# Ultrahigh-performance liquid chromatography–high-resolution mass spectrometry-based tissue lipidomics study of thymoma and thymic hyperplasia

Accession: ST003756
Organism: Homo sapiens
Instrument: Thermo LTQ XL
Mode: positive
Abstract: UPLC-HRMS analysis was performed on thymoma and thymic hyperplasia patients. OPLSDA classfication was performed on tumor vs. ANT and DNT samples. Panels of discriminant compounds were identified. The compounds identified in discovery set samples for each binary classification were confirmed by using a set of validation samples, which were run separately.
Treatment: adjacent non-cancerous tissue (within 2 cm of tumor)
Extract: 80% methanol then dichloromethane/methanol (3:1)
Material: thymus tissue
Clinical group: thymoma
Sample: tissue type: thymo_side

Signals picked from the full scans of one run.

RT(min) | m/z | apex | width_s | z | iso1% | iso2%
12.86 | 808.663 | 6.9e3 | 22 | - | - | -
12.88 | 690.600 | 6.7e3 | 19 | 1 | 45 | -
12.88 | 787.667 | 5.8e3 | 17 | - | - | -
12.90 | 581.596 | 5.1e3 | 18 | - | - | -
12.93 | 824.649 | 1.7e4 | 22 | 1 | 51 | 17
12.97 | 812.613 | 2.0e4 | 21 | 1 | 43 | -
13.05 | 114.091 | 1.5e4 | 130 | - | - | -
13.05 | 861.697 | 6.5e3 | 23 | - | - | -
13.06 | 761.651 | 3.1e4 | 18 | 1 | 38 | 11
13.08 | 130.158 | 1.7e4 | 130 | - | - | -
13.08 | 716.616 | 6.1e3 | 20 | - | - | -
13.08 | 832.663 | 5.1e3 | 43 | 1 | 69 | -
13.10 | 779.656 | 1.3e4 | 27 | 1 | 29 | -
13.14 | 100.111 | 2.0e4 | 127 | - | - | -
13.14 | 860.694 | 1.2e4 | 45 | - | - | -
13.14 | 110.059 | 9.8e3 | 124 | - | - | -
13.16 | 778.653 | 2.9e4 | 30 | - | - | -
13.18 | 250.956 | 4.2e4 | 135 | - | - | -
13.18 | 924.783 | 5.2e3 | 36 | 1 | 67 | -
13.20 | 141.138 | 1.9e4 | 116 | - | - | -
13.20 | 182.165 | 8.8e3 | 111 | - | - | -
13.21 | 145.169 | 6.6e4 | 80 | - | - | -
13.21 | 804.669 | 5.1e4 | 36 | 1 | 49 | 13
13.21 | 196.861 | 6.2e3 | 16 | - | - | -
13.23 | 886.709 | 1.0e4 | 18 | 1 | 68 | -
13.23 | 780.587 | 6.5e3 | 20 | 1 | 61 | -
13.25 | 813.682 | 3.4e4 | 20 | 1 | 41 | 11
13.25 | 126.054 | 5.5e3 | 81 | - | - | -
13.29 | 104.106 | 1.9e4 | 126 | - | - | -
13.31 | 156.149 | 7.6e3 | 60 | - | - | -
13.33 | 831.691 | 2.4e4 | 39 | 1 | 42 | 12
13.34 | 766.652 | 1.4e4 | 30 | - | - | -
13.36 | 145.169 | 6.2e4 | 55 | 1 | 5 | -
13.38 | 141.113 | 9.6e3 | 64 | - | - | -
13.38 | 776.613 | 8.6e3 | 29 | 1 | 47 | 21
13.38 | 789.249 | 8.5e3 | 19 | - | - | -
13.38 | 103.122 | 6.1e3 | 65 | - | - | -
13.38 | 116.126 | 4.9e3 | 11 | - | - | -
13.40 | 786.251 | 6.0e4 | 16 | 1 | 57 | 33
13.42 | 767.656 | 6.7e3 | 32 | 1 | 25 | -
13.44 | 763.213 | 5.9e3 | 18 | - | - | -
13.48 | 324.216 | 2.8e4 | 126 | - | - | -
13.48 | 117.138 | 2.4e4 | 129 | - | - | -
13.48 | 384.934 | 7.5e3 | 135 | - | - | -
13.48 | 196.154 | 5.1e3 | 96 | - | - | -
13.49 | 139.122 | 3.7e4 | 131 | - | - | -
13.51 | 159.149 | 8.1e3 | 65 | - | - | -
13.59 | 803.632 | 5.9e3 | 33 | 1 | 30 | -
13.61 | 240.180 | 6.3e3 | 64 | - | - | -
13.64 | 802.629 | 1.3e4 | 27 | - | - | -
13.68 | 866.660 | 7.9e3 | 21 | 1 | 59 | -
13.72 | 825.680 | 5.8e3 | 28 | - | - | -
13.75 | 850.666 | 2.8e4 | 17 | 1 | 52 | 15
13.75 | 830.684 | 2.2e4 | 15 | - | - | -
13.75 | 818.588 | 1.7e4 | 58 | - | - | -
13.81 | 614.570 | 1.9e4 | 14 | 1 | 34 | -
13.83 | 586.538 | 1.0e4 | 16 | 1 | 38 | -
13.86 | 690.601 | 4.3e4 | 11 | 1 | 38 | 10
13.86 | 358.367 | 2.4e4 | 134 | - | - | -
13.88 | 662.570 | 6.3e4 | 10 | 1 | 32 | -
13.88 | 738.622 | 2.8e4 | 39 | - | - | -
13.88 | 530.345 | 1.7e4 | 131 | - | - | -
13.88 | 845.607 | 6.2e3 | 35 | - | - | -
13.90 | 824.650 | 2.8e4 | 14 | 1 | 54 | 12
13.90 | 330.336 | 2.4e4 | 135 | 1 | 17 | -
13.92 | 762.599 | 1.9e4 | 16 | 1 | 45 | -
13.92 | 802.653 | 6.9e3 | 33 | - | - | -
13.93 | 803.661 | 6.8e3 | 17 | - | - | -
13.93 | 829.676 | 5.9e3 | 35 | - | - | -
13.93 | 480.307 | 5.7e3 | 15 | - | - | -
13.93 | 531.348 | 5.3e3 | 63 | - | - | -
13.95 | 710.590 | 1.0e4 | 22 | 1 | 42 | -
13.95 | 617.509 | 8.4e3 | 13 | 1 | 45 | -
13.95 | 665.490 | 5.9e3 | 11 | 1 | 43 | -
13.97 | 196.856 | 7.9e3 | 45 | - | - | -
13.99 | 819.591 | 7.7e3 | 60 | - | - | -
13.99 | 643.524 | 6.2e3 | 12 | 1 | 42 | -
14.00 | 956.788 | 2.4e4 | 22 | 1 | 69 | -
14.02 | 739.625 | 1.3e4 | 41 | - | - | -
14.02 | 934.731 | 5.5e3 | 34 | - | - | -
14.02 | 273.493 | 5.2e3 | 54 | - | - | -
14.02 | 927.745 | 5.1e3 | 28 | - | - | -
14.04 | 850.711 | 2.3e4 | 17 | 1 | 58 | -
14.04 | 932.789 | 2.0e4 | 23 | 1 | 63 | -
14.04 | 824.694 | 1.0e4 | 21 | 1 | 51 | -
14.04 | 952.757 | 1.0e4 | 29 | 1 | 52 | -
14.04 | 878.742 | 9.9e3 | 17 | 1 | 52 | -
14.04 | 942.736 | 9.2e3 | 20 | 1 | 72 | -
14.04 | 1151.812 | 8.3e3 | 8 | 1 | 68 | -
14.04 | 880.720 | 6.3e3 | 19 | 1 | 59 | -
14.04 | 828.669 | 5.4e3 | 21 | - | - | -
14.06 | 634.612 | 5.1e4 | 8 | 1 | 37 | 7
14.06 | 970.767 | 2.6e4 | 15 | 1 | 62 | -
14.06 | 1134.784 | 2.3e4 | 9 | 1 | 74 | 27
14.06 | 736.606 | 1.4e4 | 21 | 1 | 45 | -
14.06 | 958.804 | 1.3e4 | 20 | - | - | -
14.06 | 906.736 | 8.1e3 | 17 | 1 | 50 | -
14.06 | 196.859 | 7.8e3 | 6 | - | - | -
14.06 | 916.720 | 6.9e3 | 28 | - | - | -
14.07 | 844.603 | 9.6e3 | 73 | - | - | -
